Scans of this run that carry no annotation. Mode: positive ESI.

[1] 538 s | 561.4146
{80.9474, 4}, {140.0694, 4}, {282.2800, 20}, {283.1883, 5}, {301.2139, 5},
{310.3091, 18}, {311.3097, 4}, {327.3378, 6}, {337.2330, 5}, {559.4184, 70},
{561.4153, 100}

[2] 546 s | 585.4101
{109.0637, 14}, {184.8901, 19}, {285.1408, 15}, {361.2332, 100}, {362.2428, 42},
{583.3986, 18}, {585.4131, 22}

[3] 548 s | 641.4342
{82.9427, 1}, {216.9191, 1}, {242.8508, 2}, {283.2629, 8}, {311.2916, 8},
{638.4014, 2}, {638.6082, 5}, {639.3185, 2}, {639.6084, 3}, {641.4350, 100}

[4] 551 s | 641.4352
{163.1146, 2}, {283.2642, 6}, {311.2945, 6}, {397.1505, 2}, {447.2971, 2},
{607.4014, 4}, {608.3982, 2}, {638.6050, 3}, {639.3950, 2}, {639.6158, 4},
{641.4349, 100}

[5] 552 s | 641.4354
{111.0420, 7}, {283.2640, 24}, {284.2662, 9}, {311.2930, 24}, {312.2942, 6},
{391.3120, 5}, {607.3953, 11}, {638.3552, 5}, {638.6284, 7}, {639.6041, 5},
{641.4371, 100}

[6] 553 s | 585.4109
{283.2635, 14}, {287.1614, 22}, {303.1545, 15}, {305.1683, 37}, {311.2928, 16},
{361.2372, 100}, {362.2345, 33}, {368.3514, 21}, {582.4899, 15}, {583.3887, 26}

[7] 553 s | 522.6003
{101.0606, 7}, {129.0489, 4}, {270.3204, 6}, {522.5984, 100}

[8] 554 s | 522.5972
{80.9490, 5}, {105.0697, 5}, {109.0979, 5}, {111.0445, 8}, {133.0970, 5},
{149.1309, 4}, {184.8899, 5}, {391.3622, 5}, {481.2516, 8}, {482.2530, 5},
{522.5958, 100}

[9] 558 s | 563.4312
{80.9475, 4}, {111.0431, 4}, {137.0598, 4}, {212.1678, 6}, {247.1652, 6},
{282.2811, 25}, {283.1867, 9}, {309.3313, 8}, {310.3106, 45}, {311.3123, 10},
{327.3324, 15}, {339.2507, 100}, {340.2530, 15}, {560.5175, 6}, {561.1332, 7},
{561.3651, 7}, {561.4020, 12}, {563.4307, 37}

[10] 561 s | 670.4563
{311.2952, 6}, {312.2985, 2}, {670.4566, 100}

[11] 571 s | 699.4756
{95.0858, 4}, {197.0775, 8}, {209.0768, 4}, {311.2932, 4}, {339.1424, 3},
{638.3810, 3}, {664.4542, 3}, {699.4787, 100}

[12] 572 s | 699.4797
{123.0415, 3}, {184.8891, 2}, {197.0770, 2}, {211.0955, 3}, {237.1029, 2},
{251.1237, 2}, {265.1023, 2}, {267.1120, 3}, {281.1335, 2}, {311.2899, 6},
{312.3003, 2}, {327.1439, 2}, {329.2403, 2}, {335.1793, 2}, {661.4592, 2},
{696.4686, 3}, {697.4918, 2}, {699.4777, 100}

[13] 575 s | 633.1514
{73.0462, 1}, {149.0426, 1}, {184.8869, 1}, {207.0332, 1}, {223.0637, 4},
{224.0658, 2}, {225.0587, 2}, {242.8477, 1}, {267.9959, 1}, {281.0527, 1},
{285.0096, 2}, {287.0056, 1}, {299.0607, 3}, {300.0667, 1}, {301.0579, 2},
{311.2906, 1}, {355.0692, 3}, {356.0710, 5}, {357.0685, 4}, {358.0702, 1},
{361.0307, 1}, {372.1000, 1}, {373.0968, 4}, {431.0904, 1}, {598.9048, 1},
{631.3841, 1}, {631.4680, 2}, {633.1526, 100}

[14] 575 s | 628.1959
{91.0585, 8}, {147.0624, 7}, {149.0457, 11}, {167.0551, 12}, {223.0639, 43},
{224.0635, 12}, {225.0411, 10}, {242.8441, 5}, {267.0001, 18}, {281.0539, 17},
{282.0551, 8}, {285.0104, 28}, {286.0100, 8}, {287.0096, 5}, {297.0835, 5},
{299.0623, 27}, {300.0633, 13}, {301.0656, 7}, {341.0200, 9}, {355.0724, 100},
{356.0694, 22}, {357.0681, 17}, {359.0291, 20}, {371.1031, 15}, {429.0910, 10},
{430.0881, 5}, {625.2946, 4}, {625.4057, 6}

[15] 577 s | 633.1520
{181.0827, 5}, {242.8474, 6}, {283.2588, 6}, {284.8108, 7}, {311.2949, 6},
{355.0715, 4}, {356.0752, 6}, {357.0627, 8}, {373.1002, 6}, {565.3859, 5},
{631.3594, 4}, {633.1494, 100}

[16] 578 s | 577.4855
{111.1214, 2}, {121.1012, 3}, {139.1105, 3}, {163.1491, 2}, {297.2053, 4},
{574.4419, 3}, {575.3487, 3}, {575.4296, 100}

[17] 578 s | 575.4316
{81.0688, 1}, {184.8847, 2}, {237.1098, 1}, {256.8181, 1}, {261.1474, 3},
{297.2005, 2}, {572.4379, 2}, {573.3854, 2}, {573.4404, 2}, {575.4305, 100}

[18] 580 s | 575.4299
{80.9481, 4}, {184.8898, 3}, {209.0763, 3}, {242.8462, 5}, {261.1449, 9},
{265.2236, 3}, {293.1389, 3}, {295.1883, 12}, {573.3901, 4}, {573.4324, 6},
{575.4301, 100}

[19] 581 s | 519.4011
{105.0697, 32}, {184.8863, 36}, {239.1602, 73}, {270.3142, 47}, {517.3674, 100}

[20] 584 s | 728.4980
{80.9477, 3}, {184.8884, 4}, {284.8119, 5}, {325.1254, 3}, {358.1537, 3},
{685.4408, 4}, {728.4988, 100}

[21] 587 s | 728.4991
{80.9474, 6}, {284.8127, 5}, {685.4377, 12}, {728.5015, 100}

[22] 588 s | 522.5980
{184.8907, 3}, {221.1105, 2}, {242.8451, 3}, {270.3166, 3}, {522.5972, 100}

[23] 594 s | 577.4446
{83.0850, 4}, {184.8895, 10}, {185.8880, 4}, {295.1888, 13}, {297.2045, 86},
{298.2076, 10}, {575.3927, 21}, {575.5127, 6}, {577.4462, 100}

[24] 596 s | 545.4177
{80.9461, 12}, {184.8903, 16}, {185.8891, 7}, {265.1787, 57}, {266.1823, 15},
{284.8147, 10}, {298.3472, 18}, {378.2177, 8}, {433.2432, 6}, {542.5446, 8},
{543.4225, 13}, {545.4169, 100}

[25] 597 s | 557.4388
{97.0658, 6}, {184.8904, 14}, {284.8034, 5}, {300.3119, 5}, {555.3129, 5},
{557.4413, 100}

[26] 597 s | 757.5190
{80.9477, 5}, {184.8890, 5}, {546.6361, 4}, {619.4797, 4}, {757.5226, 100}

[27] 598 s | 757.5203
{163.0747, 4}, {284.8187, 5}, {757.5206, 100}

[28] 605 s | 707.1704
{73.0476, 1}, {80.9486, 1}, {184.8874, 2}, {196.8663, 1}, {224.0628, 1},
{225.0477, 1}, {227.0460, 1}, {284.8148, 1}, {285.0094, 2}, {287.0090, 2},
{297.0826, 1}, {299.0628, 1}, {301.0616, 4}, {355.0736, 3}, {356.0720, 3},
{357.0674, 4}, {358.0616, 1}, {359.0231, 1}, {360.0256, 1}, {361.0219, 2},
{371.1015, 2}, {374.1072, 1}, {429.0950, 1}, {430.0817, 1}, {431.0894, 2},
{443.3094, 1}, {705.4611, 2}, {707.1700, 100}

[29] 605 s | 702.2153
{149.0426, 7}, {167.0534, 6}, {223.0652, 29}, {224.0598, 7}, {225.0429, 13},
{266.9976, 16}, {281.0484, 15}, {285.0096, 23}, {297.0809, 6}, {298.0814, 6},
{299.0610, 44}, {301.0628, 6}, {341.0170, 18}, {342.0172, 9}, {355.0692, 100},
{356.0701, 37}, {357.0683, 21}, {359.0289, 27}, {360.0279, 9}, {361.0271, 7},
{371.0997, 27}, {372.0990, 6}, {373.0984, 7}, {429.0872, 22}, {430.0883, 11},
{431.0843, 5}, {445.1224, 9}, {446.1231, 5}

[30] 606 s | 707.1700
{82.9443, 2}, {184.8892, 6}, {223.0630, 3}, {225.0557, 2}, {283.0526, 2},
{284.8169, 2}, {286.0149, 1}, {299.0552, 1}, {301.0616, 3}, {355.0676, 4},
{356.0707, 4}, {357.0593, 2}, {358.0746, 2}, {360.0333, 2}, {361.0275, 2},
{371.1031, 2}, {705.4318, 2}, {707.1692, 100}

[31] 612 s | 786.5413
{140.0717, 6}, {284.8143, 16}, {369.1882, 6}, {620.4955, 5}, {786.5440, 100}

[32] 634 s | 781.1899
{73.0454, 3}, {223.0621, 5}, {224.0615, 2}, {225.0461, 3}, {227.0334, 2},
{281.0490, 3}, {282.0475, 2}, {283.0448, 2}, {284.8149, 2}, {285.0092, 3},
{286.0052, 3}, {299.0626, 4}, {300.0634, 5}, {301.0612, 3}, {341.0152, 2},
{343.0141, 2}, {355.0692, 11}, {356.0713, 7}, {357.0698, 10}, {358.0686, 3},
{359.0279, 4}, {360.0311, 2}, {361.0294, 3}, {371.0999, 3}, {372.1025, 5},
{373.1038, 2}, {431.0879, 2}, {781.1900, 100}

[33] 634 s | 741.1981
{73.0474, 10}, {80.9482, 11}, {147.0647, 25}, {149.0446, 35}, {167.0536, 17},
{168.0560, 10}, {221.0847, 19}, {225.0448, 18}, {239.0920, 33}, {281.0515, 69},
{282.0496, 13}, {285.0105, 9}, {299.0621, 100}, {300.0629, 28}, {301.0594, 22},
{341.0172, 39}, {344.9757, 11}, {346.9716, 10}, {355.0711, 27}, {359.0294, 74},
{360.0316, 16}, {361.0225, 9}, {415.0359, 29}, {416.0378, 13}, {417.0325, 12},
{429.0805, 12}, {430.0910, 8}, {625.3690, 9}

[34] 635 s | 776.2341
{147.0650, 10}, {149.0446, 15}, {167.0595, 9}, {223.0635, 36}, {225.0436, 20},
{226.0411, 8}, {267.0004, 15}, {281.0519, 20}, {282.0533, 12}, {285.0081, 23},
{287.0040, 7}, {297.0811, 12}, {299.0613, 61}, {300.0600, 11}, {341.0196, 28},
{342.0170, 11}, {355.0695, 100}, {356.0718, 52}, {357.0649, 29}, {359.0275, 23},
{361.0316, 14}, {371.1030, 35}, {372.0997, 10}, {373.1053, 13}, {416.0386, 7},
{429.0858, 30}, {430.0879, 11}, {503.1086, 10}

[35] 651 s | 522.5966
{123.0404, 8}, {190.9006, 18}, {223.0964, 5}, {237.1073, 6}, {253.1043, 6},
{519.3283, 5}, {522.5989, 100}

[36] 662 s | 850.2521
{149.0449, 8}, {221.0814, 8}, {223.0629, 25}, {225.0443, 7}, {239.0923, 5},
{266.9990, 9}, {281.0519, 16}, {285.0102, 11}, {297.0807, 11}, {299.0620, 27},
{300.0619, 6}, {341.0196, 13}, {342.0191, 6}, {355.0697, 100}, {356.0734, 31},
{357.0690, 25}, {359.0298, 19}, {360.0285, 10}, {371.1019, 34}, {372.1025, 8},
{373.0979, 9}, {415.0385, 5}, {429.0892, 21}, {430.0904, 11}, {431.0869, 5},
{445.1206, 9}, {446.1164, 6}, {503.1070, 5}

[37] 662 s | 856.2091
{73.0462, 7}, {149.0426, 5}, {168.0554, 5}, {181.0833, 7}, {190.9010, 5},
{223.0600, 7}, {223.0925, 7}, {224.0634, 7}, {225.0591, 5}, {285.0160, 5},
{287.0065, 5}, {300.0641, 5}, {301.0675, 7}, {341.0216, 6}, {353.1511, 5},
{355.0694, 20}, {356.0712, 10}, {357.0687, 38}, {358.0695, 8}, {359.0298, 6},
{360.0276, 15}, {361.0267, 13}, {371.0972, 7}, {373.0861, 7}, {374.1063, 7},
{430.0851, 6}, {483.2628, 5}, {856.2088, 100}

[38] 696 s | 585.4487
{80.9476, 8}, {90.9769, 4}, {137.0561, 4}, {181.0821, 4}, {197.0728, 4},
{211.0971, 5}, {237.1080, 6}, {239.0869, 4}, {253.1053, 4}, {277.1404, 6},
{285.1256, 4}, {339.1361, 4}, {529.3853, 4}, {583.3040, 6}, {585.4507, 100}

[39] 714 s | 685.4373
{685.4373, 100}

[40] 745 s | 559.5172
{90.9771, 5}, {101.0724, 3}, {123.0392, 3}, {137.0565, 6}, {162.9956, 3},
{177.0121, 3}, {181.0793, 3}, {184.8897, 3}, {209.0782, 3}, {217.1029, 5},
{226.9495, 5}, {237.1095, 3}, {239.0855, 3}, {239.1278, 3}, {253.1403, 3},
{255.1283, 3}, {295.1522, 3}, {557.4487, 3}, {557.4864, 5}, {559.5193, 100}

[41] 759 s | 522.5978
{80.9496, 3}, {90.9779, 2}, {123.0415, 4}, {158.9640, 3}, {173.0796, 2},
{179.0670, 3}, {181.0828, 4}, {191.0283, 2}, {193.0806, 3}, {195.0983, 3},
{197.0809, 4}, {216.9228, 4}, {233.1151, 2}, {237.1086, 4}, {253.1080, 5},
{298.3460, 3}, {447.2744, 3}, {463.3040, 2}, {465.2294, 2}, {519.2701, 3},
{519.3632, 5}, {522.5979, 100}

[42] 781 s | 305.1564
{91.0525, 5}, {167.9875, 5}, {303.1430, 8}, {305.1569, 100}

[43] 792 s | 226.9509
{82.0643, 15}, {90.9769, 10}, {96.9357, 18}, {97.9356, 12}, {98.9616, 29},
{99.9650, 11}, {107.0598, 62}, {114.9560, 22}, {115.9626, 21}, {116.9483, 11},
{116.9705, 75}, {117.9609, 12}, {117.9799, 14}, {119.9754, 10}, {124.0852, 100},
{126.9652, 40}, {127.9744, 15}, {129.9640, 9}, {132.9670, 11}, {138.9635, 13},
{143.9585, 11}, {148.0859, 98}, {149.0805, 32}, {172.0861, 15}, {184.2056, 24},
{185.2090, 9}, {189.1132, 42}

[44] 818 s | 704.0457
{644.0085, 100}, {645.0074, 23}, {646.0128, 5}

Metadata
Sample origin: Homo sapiens
Instrument: maXis
Preparation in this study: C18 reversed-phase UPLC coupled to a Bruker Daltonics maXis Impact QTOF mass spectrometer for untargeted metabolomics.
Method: C18 RP-UPLC, Bruker maXis Impact
Project: ONR Fecal match - ONR Plasma match
Tags: human feces, human plasma
